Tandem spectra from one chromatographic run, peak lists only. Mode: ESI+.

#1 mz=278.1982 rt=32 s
233.135: 1000,
117.070: 328,
105.070: 297,
91.054: 253,
191.087: 231,
234.138: 186,
155.087: 121,
218.111: 80,
205.103: 78,
179.087: 73,
84.080: 53,
129.071: 52,
178.079: 41

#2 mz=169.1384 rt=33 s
142.123: 1000,
169.136: 365,
72.080: 292,
126.094: 145,
143.127: 104,
153.099: 63,
152.110: 49,
128.019: 43

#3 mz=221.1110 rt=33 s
221.108: 1000,
87.043: 51,
101.069: 51,
111.114: 45,
163.111: 43,
133.107: 42,
153.143: 41,
180.105: 41,
148.880: 40,
195.149: 40,
164.153: 39,
155.080: 38,
109.063: 37,
159.132: 37,
204.134: 36,
121.065: 35,
118.054: 33,
174.090: 33,
139.071: 28,
179.119: 28,
192.142: 27,
148.086: 23,
176.105: 17,
95.106: 15,
145.099: 14

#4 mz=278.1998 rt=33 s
233.135: 1000,
117.071: 231,
105.070: 230,
91.054: 185,
191.088: 168,
234.138: 166,
155.087: 98,
205.103: 64,
218.111: 57,
179.088: 52,
84.080: 48

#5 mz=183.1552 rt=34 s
156.140: 1000,
72.080: 535,
157.143: 125,
85.065: 48

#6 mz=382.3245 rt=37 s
183.151: 1000,
156.140: 212,
184.154: 137

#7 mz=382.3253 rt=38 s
183.151: 1000,
156.140: 211,
184.154: 122

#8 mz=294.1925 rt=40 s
233.134: 1000,
234.137: 193,
105.070: 170,
117.070: 151,
191.087: 134,
91.054: 131,
155.088: 89,
276.178: 60,
218.110: 40

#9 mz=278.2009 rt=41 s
233.136: 1000,
117.071: 258,
105.071: 244,
91.055: 196,
191.088: 163,
234.139: 147,
155.087: 101,
218.112: 61,
205.104: 61,
179.087: 53,
84.080: 46

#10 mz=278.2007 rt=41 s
233.136: 1000,
105.071: 235,
117.071: 233,
91.054: 184,
191.088: 158,
234.139: 150,
155.087: 95,
205.104: 66,
218.111: 53,
179.087: 51

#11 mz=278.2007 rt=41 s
233.136: 1000,
117.071: 229,
105.070: 209,
91.054: 182,
191.088: 159,
234.138: 154,
155.087: 96,
205.103: 65,
218.111: 56,
179.087: 54

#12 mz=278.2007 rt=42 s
233.136: 1000,
117.071: 230,
105.070: 216,
91.055: 177,
191.088: 159,
234.138: 147,
155.088: 103,
205.103: 59,
179.088: 55,
218.111: 55

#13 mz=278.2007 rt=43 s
233.136: 1000,
117.071: 252,
105.070: 232,
91.054: 195,
191.088: 164,
234.138: 142,
155.087: 101,
205.103: 67,
218.112: 57,
179.087: 53,
84.080: 44

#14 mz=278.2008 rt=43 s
233.135: 1000,
117.071: 242,
105.070: 216,
91.054: 182,
191.087: 161,
234.138: 150,
155.087: 99,
218.111: 59,
179.086: 57,
205.103: 56

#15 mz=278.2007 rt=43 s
233.136: 1000,
117.071: 227,
105.070: 219,
91.054: 177,
191.088: 158,
234.138: 150,
155.087: 95,
205.103: 60,
218.111: 58,
179.087: 52

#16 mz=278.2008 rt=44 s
233.136: 1000,
117.071: 219,
105.070: 199,
91.055: 152,
191.087: 148,
234.138: 140,
155.087: 88,
205.103: 54,
179.087: 50,
218.111: 45

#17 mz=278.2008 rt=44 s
233.136: 1000,
117.070: 227,
105.070: 217,
91.054: 186,
191.087: 153,
234.138: 146,
155.087: 99,
205.103: 63,
179.086: 56,
218.111: 53

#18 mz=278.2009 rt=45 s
233.135: 1000,
117.071: 199,
105.070: 189,
91.054: 154,
191.087: 151,
234.137: 149,
155.087: 78,
205.102: 51,
179.086: 49,
218.111: 48

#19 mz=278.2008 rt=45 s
233.135: 1000,
117.070: 225,
105.070: 213,
91.054: 185,
191.087: 161,
234.138: 156,
155.087: 100,
205.103: 57,
218.111: 54,
179.087: 52

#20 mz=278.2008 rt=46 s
233.136: 1000,
117.071: 257,
105.070: 241,
91.054: 205,
191.088: 177,
234.138: 146,
155.087: 98,
205.103: 64,
218.111: 62,
179.088: 50,
84.081: 42

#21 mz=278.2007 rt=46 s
233.136: 1000,
117.071: 254,
105.070: 229,
91.054: 186,
191.088: 166,
234.138: 146,
155.087: 103,
205.103: 69,
218.112: 56,
179.086: 55,
84.080: 41

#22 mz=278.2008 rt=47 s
233.136: 1000,
117.071: 228,
105.070: 206,
91.054: 175,
191.088: 160,
234.138: 148,
155.087: 99,
205.103: 66,
218.111: 58,
179.087: 56

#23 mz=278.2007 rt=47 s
233.136: 1000,
117.071: 240,
105.071: 221,
91.054: 178,
191.088: 162,
234.138: 146,
155.087: 101,
205.103: 66,
218.111: 57,
179.087: 55

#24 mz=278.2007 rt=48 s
233.136: 1000,
105.070: 233,
117.071: 233,
91.054: 186,
191.088: 158,
234.138: 155,
155.087: 94,
205.103: 61,
218.111: 56,
179.088: 54

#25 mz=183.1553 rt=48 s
156.141: 1000,
72.080: 368,
157.143: 87

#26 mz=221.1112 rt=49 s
87.044: 1000,
115.099: 408,
149.060: 274,
202.957: 264,
149.097: 254,
162.125: 249,
205.113: 229,
163.116: 204,
137.102: 199,
178.137: 199,
167.073: 179,
167.150: 149,
165.087: 119,
164.937: 95

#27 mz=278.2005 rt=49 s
233.136: 1000,
117.071: 269,
105.070: 238,
91.054: 190,
191.088: 171,
234.138: 150,
155.087: 104,
205.102: 62,
218.111: 56,
179.088: 51,
84.080: 43

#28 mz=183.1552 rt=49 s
156.140: 1000,
183.152: 407,
72.080: 405,
157.143: 110,
85.064: 40

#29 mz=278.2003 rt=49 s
233.136: 1000,
117.071: 228,
105.071: 195,
91.054: 170,
191.088: 162,
234.139: 162,
155.087: 99,
179.087: 49,
218.111: 48,
205.102: 46

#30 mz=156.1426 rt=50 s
72.080: 1000,
73.084: 112,
109.107: 101,
79.054: 95,
139.041: 84,
140.147: 84,
124.052: 78,
138.140: 53,
139.074: 49,
77.916: 44

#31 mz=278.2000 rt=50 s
278.196: 1000,
233.136: 267,
117.071: 79,
105.071: 73,
91.055: 57,
191.088: 50,
234.138: 47,
155.087: 32,
205.103: 19,
179.088: 16,
218.112: 16,
84.081: 13,
129.071: 11

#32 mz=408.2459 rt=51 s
295.172: 1000,
313.182: 681,
267.178: 305,
296.174: 243,
285.184: 170,
277.160: 144,
253.123: 130,
225.131: 112,
239.145: 105,
314.183: 97,
211.113: 83,
268.182: 76,
278.188: 66,
159.084: 57,
239.174: 55,
286.197: 54,
207.123: 51,
243.142: 48,
237.131: 47,
229.092: 46,
239.105: 44,
271.136: 43,
175.079: 42,
197.097: 42,
215.149: 42,
249.165: 42,
173.098: 42,
171.083: 40

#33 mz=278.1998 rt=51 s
233.136: 1000,
117.071: 306,
105.071: 293,
91.055: 239,
191.088: 197,
234.139: 179,
155.087: 123,
205.103: 72,
179.087: 62,
218.112: 61,
84.081: 52

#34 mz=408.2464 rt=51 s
295.171: 1000,
313.182: 657,
296.175: 293,
267.175: 290,
285.186: 183,
277.161: 167,
225.130: 160,
239.145: 128,
314.183: 121,
268.179: 93,
211.115: 85,
253.123: 75,
239.108: 74,
249.167: 62,
229.130: 53,
175.078: 50,
271.136: 49,
237.130: 46,
226.134: 46,
278.162: 45,
209.132: 44,
239.178: 42,
159.081: 42,
161.101: 42,
199.117: 41,
197.133: 41

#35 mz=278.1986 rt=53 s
233.135: 1000,
105.070: 311,
117.071: 310,
91.054: 240,
191.088: 206,
234.137: 181,
155.087: 114,
205.103: 84,
218.112: 69,
179.088: 66,
129.071: 46,
84.080: 45,
178.079: 42

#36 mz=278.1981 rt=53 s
233.135: 1000,
117.070: 308,
105.070: 275,
91.054: 227,
191.088: 177,
234.138: 163,
155.087: 113,
205.102: 74,
218.111: 63,
179.087: 63,
84.080: 46

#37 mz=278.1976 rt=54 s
233.135: 1000,
117.071: 297,
105.070: 286,
91.054: 247,
191.087: 219,
234.138: 189,
155.088: 121,
205.104: 72,
179.087: 66,
218.112: 65,
84.081: 50

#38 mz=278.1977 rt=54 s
233.135: 1000,
117.070: 291,
105.070: 259,
91.054: 206,
191.087: 180,
234.137: 162,
155.087: 114,
205.104: 61,
179.088: 59,
218.111: 53,
84.080: 43,
129.071: 42

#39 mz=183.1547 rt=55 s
156.140: 1000,
183.151: 411,
72.080: 378,
157.142: 76

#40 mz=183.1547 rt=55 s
156.140: 1000,
72.080: 436,
183.151: 400,
157.143: 79,
85.064: 42

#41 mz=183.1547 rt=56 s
156.140: 1000,
72.080: 357,
157.144: 97

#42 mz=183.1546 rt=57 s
156.140: 1000,
72.080: 405,
183.151: 365,
157.144: 96

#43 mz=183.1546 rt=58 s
156.139: 1000,
72.080: 434,
157.143: 64

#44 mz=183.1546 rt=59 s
156.139: 1000,
72.080: 439,
157.143: 76

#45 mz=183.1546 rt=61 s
156.139: 1000,
72.080: 459,
183.151: 430,
157.144: 94,
85.064: 41

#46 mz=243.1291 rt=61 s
113.060: 1000,
183.155: 122,
127.077: 112,
227.131: 92,
72.078: 85,
209.155: 85,
95.052: 84,
127.106: 74,
107.088: 72,
112.084: 71,
189.165: 67,
225.129: 64,
137.098: 63,
169.158: 62,
223.967: 61,
97.059: 60,
135.064: 57,
109.064: 52,
135.117: 52,
224.154: 52,
191.116: 51,
135.004: 48,
147.120: 48,
167.091: 48,
200.085: 47,
165.090: 43,
215.145: 40

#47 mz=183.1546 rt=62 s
156.140: 1000,
72.080: 453,
183.151: 370,
157.142: 81

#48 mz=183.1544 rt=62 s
156.140: 1000,
183.151: 442,
72.081: 396,
157.144: 53

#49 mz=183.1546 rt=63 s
156.139: 1000,
72.080: 484,
183.151: 432,
157.144: 91

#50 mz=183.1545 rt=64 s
156.140: 1000,
72.080: 424,
157.144: 70

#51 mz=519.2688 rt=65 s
253.125: 1000,
311.165: 750,
175.113: 690,
459.240: 444,
293.152: 331,
399.218: 330,
501.251: 303,
223.114: 285,
283.175: 228,
173.096: 209,
441.232: 193,
165.093: 179,
312.169: 178,
217.127: 173,
265.161: 171,
211.115: 151,
254.126: 143,
341.176: 143,
460.239: 132,
176.118: 127,
271.130: 123,
195.115: 115,
181.085: 113,
329.172: 111,
225.131: 104,
241.124: 101,
371.190: 99,
133.067: 96

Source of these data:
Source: Euphorbia myrsinites
Instrument: Maxis II q-TOF
Preparation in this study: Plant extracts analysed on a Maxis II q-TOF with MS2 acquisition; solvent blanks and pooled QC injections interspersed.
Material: stem
Title: Various plant parts
MassIVE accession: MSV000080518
